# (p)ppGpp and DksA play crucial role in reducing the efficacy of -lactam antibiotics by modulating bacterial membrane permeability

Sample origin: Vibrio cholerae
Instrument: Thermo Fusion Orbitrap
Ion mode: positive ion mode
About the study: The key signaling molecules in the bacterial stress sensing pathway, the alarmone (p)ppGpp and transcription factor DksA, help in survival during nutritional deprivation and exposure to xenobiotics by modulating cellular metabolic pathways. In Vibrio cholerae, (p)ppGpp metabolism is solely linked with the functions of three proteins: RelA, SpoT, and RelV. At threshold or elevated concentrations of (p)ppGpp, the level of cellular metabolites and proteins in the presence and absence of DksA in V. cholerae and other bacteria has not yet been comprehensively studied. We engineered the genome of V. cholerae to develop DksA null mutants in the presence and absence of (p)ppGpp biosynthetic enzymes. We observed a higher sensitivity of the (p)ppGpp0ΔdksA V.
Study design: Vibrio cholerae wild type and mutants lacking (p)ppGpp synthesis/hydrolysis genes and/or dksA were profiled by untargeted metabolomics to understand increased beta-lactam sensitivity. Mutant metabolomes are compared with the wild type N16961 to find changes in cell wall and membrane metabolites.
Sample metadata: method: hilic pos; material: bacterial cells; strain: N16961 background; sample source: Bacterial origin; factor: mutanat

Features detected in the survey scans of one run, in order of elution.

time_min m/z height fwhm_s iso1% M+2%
10.23 508.679 5.7e3 181 - -
10.26 246.790 5.6e3 204 - -
10.29 203.085 1.0e4 32 - -
10.29 334.303 7.9e3 112 49 -
10.29 289.141 5.6e3 80 - -
10.32 185.154 5.3e3 168 - -
10.35 450.721 6.7e3 199 - -
10.35 684.203 6.7e3 236 - -
10.35 469.277 6.2e3 78 - -
10.38 328.736 6.0e3 193 - -
10.41 410.720 8.5e3 130 - -
10.41 537.166 7.3e3 172 - -
10.47 251.981 6.5e3 240 - -
10.47 351.330 5.4e3 55 - -
10.50 94.930 6.2e4 163 - -
10.59 263.249 8.7e3 23 - -
10.59 457.272 6.0e3 21 - -
10.65 203.081 1.1e4 32 - -
10.65 167.107 5.8e3 73 - -
10.71 360.709 5.5e3 153 - -
10.73 452.718 6.3e3 16 - -
10.76 304.748 7.4e3 59 - -
10.76 378.675 5.5e3 91 - -
10.79 268.831 1.1e4 414 - -
10.79 288.782 8.0e3 252 - -
10.82 195.123 8.5e3 21 - -
10.82 215.673 5.6e3 14 - -
10.82 315.253 5.5e3 25 - -
10.85 484.254 5.7e3 14 - -
10.88 634.659 5.3e3 59 - -
10.88 390.660 5.3e3 12 - -
10.91 484.653 7.4e3 110 - -
10.91 457.272 5.5e3 48 - -
10.97 195.123 8.0e3 14 - -
11.00 398.673 1.0e4 165 - -
11.03 263.249 8.2e3 16 - -
11.06 75.055 6.0e3 211 - -
11.09 436.647 6.6e3 121 - -
11.09 110.060 5.3e3 82 - -
11.12 172.153 6.8e3 185 - -
